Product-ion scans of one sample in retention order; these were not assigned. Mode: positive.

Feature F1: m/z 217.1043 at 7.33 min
84.9585:8.3%
90.9571:7.0%
90.9785:8.9%
98.9871:6.7%
116.9850:7.3%
121.1058:8.3%
124.0848:12.4%
130.0112:7.8%
175.0329:9.7%
177.1022:7.8%
181.0992:10.2%
183.1022:10.5%
189.1021:10.5%
194.1086:9.1%
195.0806:13.4%
204.1291:7.0%
206.0308:9.7%
217.1039:100.0%

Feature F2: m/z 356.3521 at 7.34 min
107.0870:11.1%
113.9864:8.7%
123.0815:18.5%
129.0520:9.8%
135.0020:10.1%
147.0516:9.0%
152.0418:15.3%
158.9262:8.7%
158.9610:9.8%
187.0771:11.1%
189.0508:7.9%
194.2058:7.9%
213.0792:7.9%
227.1250:8.5%
243.0912:11.1%
346.2011:9.3%
354.3326:8.5%
356.3553:100.0%

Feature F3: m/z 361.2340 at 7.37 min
79.0565:5.0%
80.9500:5.7%
111.1175:5.2%
133.0364:4.2%
149.1291:4.6%
163.0823:12.0%
175.0296:4.3%
204.9339:4.3%
211.0924:4.4%
212.9815:4.6%
226.9501:3.9%
260.8144:4.2%
304.0286:6.6%
316.9401:5.6%
331.2294:8.3%
341.2679:4.9%
357.8201:5.0%
361.2361:100.0%

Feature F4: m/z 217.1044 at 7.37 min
95.0860:11.5%
123.1158:15.4%
133.9686:9.5%
148.9417:5.5%
153.1150:9.1%
159.0804:11.1%
180.9009:11.1%
187.9608:13.0%
190.0406:12.3%
191.1072:11.5%
193.0131:18.6%
196.0057:19.4%
197.0119:10.7%
200.1279:19.0%
201.1106:14.2%
217.1066:100.0%

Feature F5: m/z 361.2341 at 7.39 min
77.0057:6.9%
90.9763:6.7%
106.0253:6.5%
121.1004:12.8%
128.9896:7.9%
163.0743:14.7%
230.1401:6.5%
237.0663:8.6%
238.0658:5.9%
255.9270:6.3%
259.2092:6.1%
281.2249:6.9%
284.8953:6.1%
290.9461:7.9%
340.0591:6.7%
340.1548:7.1%
345.2724:9.6%
361.2351:100.0%

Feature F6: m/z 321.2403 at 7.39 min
123.0417:16.5%
133.9700:16.5%
145.9776:20.6%
157.0155:16.5%
169.0985:6.0%
189.9457:8.7%
217.1862:15.1%
221.1210:12.8%
225.0009:5.5%
231.0523:16.5%
245.1180:8.7%
265.1089:7.8%
283.0215:12.4%
293.0570:11.9%
319.2259:19.3%
321.2379:100.0%

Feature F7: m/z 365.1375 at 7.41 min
81.0703:9.1%
95.0860:15.5%
99.9883:9.8%
125.0592:10.4%
137.0571:17.5%
143.0916:9.4%
149.0951:14.8%
195.1062:13.1%
195.9396:10.1%
197.9795:12.5%
237.0555:11.5%
243.0930:11.8%
303.1516:9.8%
307.1972:9.8%
317.2120:10.8%
318.8594:9.4%
363.2546:16.5%
365.1385:100.0%

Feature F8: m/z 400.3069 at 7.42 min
113.0973:19.8%
122.0744:17.7%
167.0966:16.9%
190.1068:17.3%
209.1316:16.5%
251.1289:15.2%
271.1511:100.0%
272.1591:20.3%
277.2220:24.9%
280.8672:18.1%
293.1346:17.7%
295.1854:14.8%
308.9071:16.9%
313.1556:15.6%
331.1808:19.0%
362.1012:14.8%
380.3119:19.4%
398.3324:18.6%

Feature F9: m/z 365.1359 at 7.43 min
80.9505:12.5%
107.0841:13.2%
113.0598:11.8%
122.9756:15.1%
136.0708:10.3%
169.0842:11.8%
191.0075:13.6%
217.8558:14.0%
235.1258:11.0%
263.1647:16.5%
275.1145:12.5%
295.1081:12.1%
296.9730:12.9%
296.9977:9.6%
313.0830:14.0%
318.9303:15.8%
337.2014:9.6%
365.1378:100.0%

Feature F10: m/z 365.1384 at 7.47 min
150.9362:8.6%
165.0535:12.6%
175.0298:6.6%
183.0288:13.6%
195.0969:14.6%
209.0500:7.9%
217.9340:10.6%
226.9397:11.3%
229.8780:9.3%
233.1046:11.6%
253.0766:12.2%
271.1113:4.3%
273.1143:8.3%
294.9023:6.6%
295.1516:15.9%
305.1595:9.3%
331.2441:6.6%
365.1372:100.0%

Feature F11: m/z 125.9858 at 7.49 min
79.0516:4.8%
82.0658:13.9%
84.9600:100.0%
90.0233:17.8%
102.9676:13.0%
109.0740:19.6%
115.9813:11.7%
116.9623:12.2%
124.0343:20.9%

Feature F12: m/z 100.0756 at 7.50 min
88.0244:4.6%
100.0751:100.0%

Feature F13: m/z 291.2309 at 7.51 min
80.9456:8.9%
121.0140:5.9%
155.9742:7.7%
157.8857:6.8%
173.0143:3.9%
177.0938:4.7%
182.9852:11.0%
217.0823:8.3%
222.9474:6.2%
225.0462:10.1%
228.1973:9.5%
246.9453:7.4%
250.9608:6.2%
251.1280:6.8%
267.0525:6.2%
287.7335:11.9%
291.2294:100.0%

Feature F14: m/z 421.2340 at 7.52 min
82.0255:17.8%
90.9743:10.7%
145.0141:13.0%
192.0592:14.8%
228.9743:11.9%
248.8843:14.1%
264.1172:11.9%
304.9987:18.5%
306.9709:10.4%
308.8946:10.4%
321.1449:17.0%
321.2391:11.5%
322.1469:12.2%
347.2634:10.7%
363.2894:12.6%
376.3138:10.7%
403.0766:14.4%
421.2355:100.0%

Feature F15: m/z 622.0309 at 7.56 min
123.0415:6.4%
125.9927:4.9%
129.9432:4.7%
186.9615:4.9%
229.9214:9.4%
241.9939:4.7%
245.9452:5.9%
248.9152:7.5%
248.9888:5.3%
252.9281:8.1%
290.0015:8.1%
329.9590:4.7%
393.9654:5.2%
393.9926:4.2%
475.9938:4.5%
477.9895:4.5%
540.0038:24.0%
622.0266:100.0%

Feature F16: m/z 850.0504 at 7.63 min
135.0025:10.4%
173.9881:18.7%
195.0088:11.0%
212.9220:11.9%
227.9239:12.2%
245.9347:14.1%
325.2061:11.6%
331.0073:10.4%
337.0305:10.7%
360.0002:13.1%
384.9728:11.6%
453.9564:11.6%
639.1392:11.6%
739.8648:10.4%
765.9486:18.7%
808.0012:100.0%
810.0024:17.1%
850.0555:15.0%

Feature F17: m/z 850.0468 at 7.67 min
108.0871:10.4%
210.9260:12.8%
274.2760:10.4%
291.0568:11.9%
339.9356:10.4%
391.9343:12.5%
432.2390:10.7%
505.1831:12.2%
505.9414:11.3%
513.9323:12.2%
527.0294:11.0%
538.7841:11.9%
584.8809:11.0%
628.7797:11.3%
660.8793:11.0%
808.0024:100.0%
808.9951:26.0%
850.0437:15.3%

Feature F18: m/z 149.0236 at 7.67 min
131.9361:11.6%
132.0592:5.2%
139.9864:10.3%
149.0226:100.0%

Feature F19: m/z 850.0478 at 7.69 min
134.9959:10.7%
184.0747:17.0%
194.9912:11.0%
227.9256:14.0%
229.9600:9.9%
238.9539:9.6%
366.8741:10.2%
426.1797:10.4%
471.9876:11.8%
620.8536:11.0%
675.9796:17.9%
683.8242:10.7%
733.9275:9.9%
807.9979:100.0%
808.9597:15.9%
809.0211:15.1%
847.5074:10.4%
850.0530:14.3%

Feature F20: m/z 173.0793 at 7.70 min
81.0689:9.6%
113.9853:8.9%
116.9869:5.5%
118.9830:13.3%
122.0215:10.0%
130.0876:11.1%
137.0979:16.6%
150.0145:32.1%
150.0706:13.3%
150.9697:8.9%
154.0530:13.6%
173.0797:100.0%

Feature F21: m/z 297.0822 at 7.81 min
143.1093:50.9%
153.0907:72.7%
158.1064:69.1%
159.9685:69.1%
162.0222:52.7%
171.0959:61.8%
248.9909:52.7%
251.9535:78.2%
257.1113:47.3%
261.2480:47.3%
265.0035:60.0%
279.2467:49.1%
281.0392:100.0%
281.0623:58.2%
281.1005:47.3%
282.0540:47.3%
285.0266:54.5%
295.1471:78.2%

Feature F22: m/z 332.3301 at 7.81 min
91.0521:100.0%
121.0145:52.2%
188.9167:53.7%
202.1045:70.1%
202.1684:32.8%
218.0295:34.3%
227.1988:31.3%
237.2166:59.7%
239.2320:34.3%
240.1117:64.2%
240.2662:53.7%
241.2752:47.7%
247.0060:49.2%
264.9696:59.7%
271.0283:53.7%
282.2753:44.8%
301.0948:35.8%
313.2439:41.8%

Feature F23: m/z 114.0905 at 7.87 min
113.0699:9.8%
113.9644:11.0%
114.0544:13.7%
114.0911:100.0%
114.1288:16.5%

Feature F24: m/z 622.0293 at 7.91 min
151.9312:3.1%
161.9805:3.1%
177.0865:2.9%
204.9734:3.4%
227.9316:6.3%
228.9057:3.8%
245.9422:4.9%
247.9348:3.2%
268.9288:4.0%
269.9340:6.5%
285.9583:5.4%
290.9259:4.9%
422.8489:4.2%
475.9817:3.3%
477.9902:10.2%
536.8308:3.3%
540.0042:9.7%
622.0274:100.0%

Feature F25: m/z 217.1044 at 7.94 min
81.9627:8.4%
95.0832:8.2%
143.0213:6.8%
169.9942:11.4%
172.0650:8.0%
176.0065:5.3%
177.0105:9.1%
186.1119:11.4%
201.1460:3.0%
202.8645:2.5%
211.0151:7.3%
217.1065:100.0%

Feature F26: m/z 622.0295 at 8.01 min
167.9955:5.2%
174.9441:5.4%
204.9711:7.2%
212.9155:4.8%
225.9298:6.7%
248.9174:7.1%
267.9371:4.9%
274.9355:8.7%
287.9455:6.5%
289.9492:4.6%
336.9433:7.5%
393.9629:4.5%
411.9767:5.0%
477.9892:14.0%
539.9993:5.3%
558.0091:6.9%
562.9907:4.6%
622.0289:100.0%

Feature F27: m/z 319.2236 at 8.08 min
97.0632:11.5%
132.9834:9.6%
205.1261:13.3%
255.1982:17.0%
281.0110:14.2%
300.2922:17.4%
303.2252:8.3%
314.8892:9.2%
317.1781:9.6%
317.2092:14.2%
319.2235:100.0%

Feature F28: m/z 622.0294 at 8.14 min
205.1886:3.7%
209.9694:3.6%
227.9267:4.1%
229.9169:3.5%
232.9235:3.8%
246.9235:4.4%
247.9979:4.1%
262.0654:3.5%
288.9262:4.1%
309.9507:4.4%
357.0005:4.0%
393.9669:6.1%
415.9675:3.8%
455.9839:3.8%
478.9907:3.7%
540.0029:14.6%
577.6443:3.6%
622.0300:100.0%

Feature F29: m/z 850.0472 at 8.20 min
104.1037:21.2%
175.9967:11.2%
245.9326:15.5%
247.9294:10.9%
249.9074:11.2%
251.1252:11.5%
287.1549:10.9%
338.0980:11.2%
339.9304:10.9%
412.9495:11.7%
506.7959:10.9%
552.0203:11.2%
757.1570:11.5%
799.2515:14.6%
808.0002:100.0%
809.0106:20.1%
847.4749:14.3%
850.0518:13.8%

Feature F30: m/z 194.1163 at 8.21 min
113.9844:4.5%
115.9440:7.6%
121.0980:8.8%
135.0439:30.8%
148.9885:9.6%
149.0897:9.3%
151.0723:6.2%
151.9722:7.6%
184.9548:9.9%
194.1182:100.0%

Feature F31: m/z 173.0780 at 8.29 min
113.0315:7.0%
126.0914:3.7%
128.0433:5.3%
131.0694:6.8%
132.0034:10.1%
149.9680:6.6%
155.9778:7.0%
173.0788:100.0%

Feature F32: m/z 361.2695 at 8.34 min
129.0506:14.7%
152.9449:11.1%
187.1109:12.0%
226.9487:9.8%
227.0200:12.9%
268.0514:16.4%
270.9259:20.4%
274.8568:11.6%
284.9694:10.7%
287.1362:13.8%
320.0045:8.9%
320.9144:15.1%
328.2771:19.1%
331.9432:8.9%
339.2257:17.3%
359.2191:11.1%
359.3816:10.2%
361.2737:100.0%

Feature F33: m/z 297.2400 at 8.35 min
93.0686:6.2%
107.9711:7.3%
158.9690:9.0%
160.9977:7.0%
163.1399:8.6%
167.0589:7.0%
172.0184:8.1%
173.0233:6.8%
184.9865:7.3%
193.0836:7.7%
199.0410:7.0%
202.9397:6.6%
223.1255:8.6%
245.0676:7.0%
258.9937:7.7%
281.2475:6.8%
295.1098:6.8%
297.2409:100.0%

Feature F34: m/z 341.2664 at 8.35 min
95.0868:6.0%
99.9841:7.1%
106.0850:6.0%
110.9911:5.5%
124.1220:5.5%
151.0717:7.3%
161.0090:11.3%
225.1170:9.8%
226.0014:5.3%
232.9311:5.3%
248.9545:9.3%
249.1323:8.0%
256.0946:6.4%
276.2310:5.3%
282.9804:6.2%
289.1842:9.5%
321.2774:11.5%
341.2705:100.0%

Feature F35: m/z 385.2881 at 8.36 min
111.0422:8.8%
132.9903:9.1%
136.9204:12.9%
138.0994:12.0%
141.0525:10.4%
155.0362:13.9%
176.9800:10.4%
195.0714:7.9%
210.0319:11.4%
230.9514:8.5%
288.9190:8.8%
298.3433:8.8%
302.0565:8.2%
317.2093:9.1%
345.0233:10.1%
370.8495:12.3%
383.2072:13.2%
385.2884:100.0%

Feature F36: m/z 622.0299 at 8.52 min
164.9593:6.2%
190.9769:5.7%
208.9842:6.1%
221.9342:6.5%
225.9322:6.1%
229.9276:5.6%
272.0119:5.7%
285.9583:6.3%
288.9253:7.7%
309.9540:8.0%
311.9466:5.7%
351.9854:5.3%
393.9702:12.6%
415.9771:7.3%
455.9829:5.5%
540.0093:18.3%
562.2692:5.2%
622.0292:100.0%

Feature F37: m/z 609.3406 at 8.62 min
116.0790:14.2%
178.0351:16.6%
219.0471:11.5%
221.0747:15.3%
223.0857:11.2%
267.1188:14.6%
282.2688:10.5%
282.8752:10.5%
288.9203:11.5%
298.0689:10.2%
325.1683:9.5%
354.3397:12.9%
419.3057:10.5%
421.9925:12.2%
445.3113:10.5%
461.9222:11.5%
560.5851:9.8%
609.3423:100.0%

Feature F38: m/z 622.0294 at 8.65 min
206.9312:3.5%
225.9328:4.9%
227.9262:4.0%
232.9204:4.2%
248.9168:7.6%
254.9265:4.1%
263.9614:3.5%
271.9334:3.7%
274.9330:7.6%
289.9672:3.7%
309.9538:7.6%
410.2318:4.8%
444.6863:3.5%
455.9857:3.6%
477.9902:8.7%
540.0109:11.5%
541.2294:3.6%
622.0285:100.0%

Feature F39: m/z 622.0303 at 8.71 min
152.9772:4.3%
186.9925:4.3%
225.9338:4.3%
231.0560:4.5%
245.9416:6.8%
248.9137:13.6%
269.9348:5.6%
274.9472:4.1%
276.9598:6.1%
292.9496:7.5%
331.9521:5.9%
392.9396:4.1%
393.9648:4.6%
414.4478:5.9%
540.0184:4.5%
558.0280:6.5%
619.4371:4.3%
622.0309:100.0%

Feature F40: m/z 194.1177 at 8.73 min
89.0552:5.6%
97.9938:6.6%
116.9673:5.4%
133.0832:5.2%
135.0474:15.9%
141.9612:7.2%
152.9467:4.6%
160.0730:5.8%
166.0376:12.7%
170.9601:7.4%
194.1194:100.0%

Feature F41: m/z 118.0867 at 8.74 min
77.0066:8.0%
114.9568:4.8%
118.0864:100.0%

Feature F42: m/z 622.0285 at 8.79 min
99.9903:2.9%
140.8965:3.3%
149.1336:3.9%
156.0771:5.3%
177.0101:3.3%
269.9447:3.9%
288.9325:3.6%
289.9049:3.1%
290.9232:3.7%
292.9290:2.9%
331.9512:2.7%
391.9755:4.4%
393.9795:3.3%
455.8980:2.8%
477.9914:4.6%
487.3308:2.7%
540.0007:13.5%
622.0281:100.0%

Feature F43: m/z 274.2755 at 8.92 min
80.9526:11.7%
82.9428:14.0%
147.0005:9.9%
155.0054:10.6%
158.0948:11.0%
162.9926:8.7%
163.1469:10.2%
170.9539:7.2%
197.1025:13.6%
200.1153:11.7%
207.0688:11.7%
211.1275:4.2%
213.1163:16.7%
214.2197:5.3%
274.2755:100.0%

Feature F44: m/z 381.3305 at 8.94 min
95.0821:12.6%
99.9872:9.7%
124.0678:11.9%
130.0543:16.9%
169.0524:16.9%
169.0835:10.8%
193.0826:9.4%
196.8670:11.5%
212.0959:8.6%
221.1138:9.0%
241.0740:11.5%
271.9266:9.7%
303.3084:13.7%
309.1414:9.0%
347.2867:12.2%
363.3329:22.7%
378.9440:17.3%
381.3303:100.0%

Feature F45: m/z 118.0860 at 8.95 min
94.9427:3.4%
118.0861:100.0%

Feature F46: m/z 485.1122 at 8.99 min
86.1001:6.8%
190.9211:6.0%
224.0533:5.5%
225.0504:7.9%
228.0307:6.1%
241.2168:5.8%
269.9897:6.6%
285.0495:5.2%
290.9660:5.2%
306.9389:5.0%
313.1983:6.6%
351.2684:5.5%
368.2236:5.2%
373.0917:5.3%
383.1603:7.0%
414.4017:6.8%
469.3433:12.9%
485.1166:100.0%

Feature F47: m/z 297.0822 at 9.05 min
83.0853:21.0%
102.0841:8.6%
144.9813:13.5%
165.1664:14.1%
185.0978:9.7%
189.1230:13.1%
193.9930:12.8%
212.9152:12.4%
223.0963:10.0%
231.8995:12.8%
233.2198:12.8%
239.0822:10.7%
256.2667:100.0%
257.2651:35.5%
258.2690:16.2%
270.8296:10.0%
295.1018:10.7%
295.1356:9.0%

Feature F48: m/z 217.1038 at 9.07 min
106.0266:13.6%
122.0564:4.7%
133.9774:12.7%
149.0815:14.4%
174.0771:4.7%
188.0707:8.1%
199.1346:21.2%
217.1076:100.0%

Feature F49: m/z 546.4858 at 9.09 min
108.0453:6.7%
135.0018:7.1%
165.1268:7.1%
166.0945:8.6%
181.0793:7.9%
191.1786:8.1%
266.9943:7.1%
276.9539:8.3%
321.2074:7.3%
323.1847:6.9%
347.0079:9.0%
354.1652:7.3%
358.1555:7.3%
382.8513:7.3%
460.9488:6.9%
466.4315:7.1%
528.4839:7.3%
546.4876:100.0%

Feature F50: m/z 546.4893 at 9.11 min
135.0021:5.8%
164.1522:3.9%
226.9574:4.9%
234.1371:3.4%
256.9657:3.4%
322.2761:3.4%
387.3317:3.4%
417.2740:3.5%
420.7704:3.8%
461.1633:4.2%
497.2566:3.5%
506.1069:5.3%
525.5258:4.0%
527.0033:5.6%
528.4787:8.3%
529.4720:6.1%
543.3599:3.5%
546.4912:100.0%

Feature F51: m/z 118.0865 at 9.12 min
76.9314:31.6%
118.0869:100.0%

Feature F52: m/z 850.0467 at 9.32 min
184.0745:9.7%
186.0771:9.7%
201.1269:9.7%
248.9113:9.7%
295.1494:9.2%
308.9883:10.0%
333.6591:9.2%
347.1723:11.9%
371.9536:9.4%
388.0200:11.1%
422.5187:12.2%
499.8565:10.6%
561.8041:10.3%
794.5807:16.4%
808.0054:100.0%
809.0095:18.1%
830.0578:13.9%
850.0443:24.4%

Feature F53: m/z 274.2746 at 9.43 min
77.0044:13.5%
80.9463:7.0%
99.0469:17.8%
109.0544:11.2%
131.9987:15.8%
132.9848:9.6%
147.0029:11.2%
170.9228:6.6%
185.1083:17.0%
191.8999:17.0%
214.9170:9.3%
234.1321:13.9%
238.9088:6.6%
248.9243:13.5%
257.8182:12.0%
271.0490:13.5%
274.2728:100.0%

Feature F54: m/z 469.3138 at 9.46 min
88.1107:9.2%
109.0989:8.9%
123.1218:10.6%
125.0564:9.4%
133.1059:18.3%
172.0071:8.4%
193.1641:8.4%
235.1343:12.1%
237.1052:9.9%
251.1467:13.6%
269.1383:9.9%
333.3231:8.7%
337.3106:12.1%
354.9048:8.4%
369.2205:11.4%
431.3471:8.7%
467.3531:9.9%
469.3131:100.0%

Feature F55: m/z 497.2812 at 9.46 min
109.0977:14.6%
139.0052:13.7%
147.1162:14.6%
202.0999:13.3%
211.0312:13.7%
227.8252:18.0%
242.9594:13.7%
291.8969:14.6%
324.7812:15.0%
344.8717:14.2%
353.1288:14.6%
382.9074:16.3%
426.2136:15.0%
442.2344:14.2%
447.3398:13.3%
456.8328:14.2%
475.4023:24.0%
497.2831:100.0%

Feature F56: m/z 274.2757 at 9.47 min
99.0433:10.5%
111.0434:10.8%
126.0450:14.6%
131.0789:10.8%
156.8819:9.1%
199.1157:12.5%
225.8823:4.2%
271.9437:12.9%
274.2735:100.0%

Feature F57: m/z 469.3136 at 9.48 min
89.0597:9.5%
109.1002:8.2%
113.0653:7.9%
119.0874:10.9%
137.0108:9.3%
183.0537:9.3%
241.1095:15.5%
281.1721:10.6%
283.1746:11.2%
290.9903:9.8%
321.0608:13.1%
345.2533:11.7%
350.8958:8.4%
453.2761:10.4%
455.1257:8.4%
466.4140:7.9%
467.3319:8.2%
469.3202:100.0%

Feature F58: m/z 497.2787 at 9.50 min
123.0804:75.6%
130.0831:100.0%
166.9690:88.9%
169.1293:82.2%
171.1023:86.7%
180.9262:73.3%
181.1570:75.6%
210.8054:80.0%
219.1006:73.3%
227.0716:73.3%
246.9606:73.3%
251.0435:82.2%
296.1552:77.8%
297.0865:73.3%
340.7736:82.2%
370.2383:82.2%
464.1378:80.0%
495.2946:77.8%

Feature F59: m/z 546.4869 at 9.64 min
177.0854:3.4%
201.9589:3.7%
205.1870:4.1%
216.0527:3.6%
230.9994:3.9%
258.9191:4.1%
299.1888:3.7%
324.8279:3.4%
389.2750:3.8%
415.2589:3.7%
419.2380:4.4%
436.9709:3.8%
441.0200:3.8%
461.2080:3.4%
528.4641:4.0%
529.4858:4.8%
544.4070:4.6%
546.4916:100.0%

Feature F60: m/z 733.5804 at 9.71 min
80.0533:11.5%
97.0660:10.9%
124.9974:10.9%
147.0039:10.5%
177.1616:11.5%
183.0915:15.0%
184.0738:100.0%
258.9069:10.9%
294.8458:12.1%
296.7811:10.9%
316.8598:10.5%
329.6950:18.2%
426.9857:12.1%
453.2449:12.8%
730.6339:13.4%
730.6965:11.2%
731.3932:12.5%
733.5867:29.1%

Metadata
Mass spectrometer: maXis 4G
Sample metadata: method: maXis 4G LC-MS; run type: blank
Dataset: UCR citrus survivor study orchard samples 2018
